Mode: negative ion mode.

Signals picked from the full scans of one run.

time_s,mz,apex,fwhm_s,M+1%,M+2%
168,488.200,2.6e6,4,-,-
168,573.290,2.1e6,5,-,-
168,753.235,1.9e6,4,-,-
168,368.194,1.6e6,3,-,-
168,389.157,1.5e6,6,-,-
168,705.294,9.9e5,3,-,-
169,286.141,3.0e6,6,-,-
169,289.141,3.0e6,6,-,-
169,510.220,2.9e6,3,-,-
169,427.219,2.6e6,3,-,-
169,332.099,8.6e5,3,-,-
169,505.231,6.7e6,3,-,-
169,658.304,6.6e6,3,27,-
169,457.230,5.2e6,4,-,-
169,357.214,4.5e6,3,-,-
169,316.188,8.5e5,3,-,-
170,693.277,5.6e6,3,28,-
170,372.214,3.4e6,4,-,-
170,762.350,3.4e6,3,-,-
170,437.178,2.3e6,6,-,-
170,541.262,1.9e6,8,-,-
170,654.311,1.2e6,5,41,-
170,293.151,1.1e6,3,-,-
170,452.080,9.0e5,2,-,-
170,429.162,3.9e6,13,20,-
170,501.218,1.4e6,5,-,-
170,486.257,1.2e6,4,-,-
170,754.282,9.0e5,2,-,-
170,591.204,3.9e6,5,37,-
170,705.332,3.2e6,3,34,-
170,495.257,2.2e6,3,-,-
170,459.209,1.6e6,10,-,-
170,403.220,1.3e6,4,-,-
170,544.282,9.5e5,8,-,-
170,542.246,9.1e5,5,-,-
171,538.128,6.0e6,4,22,-
171,560.238,3.5e6,4,-,-
171,853.287,3.0e6,5,36,-
171,216.087,2.7e6,4,-,-
171,344.146,2.3e6,12,-,-
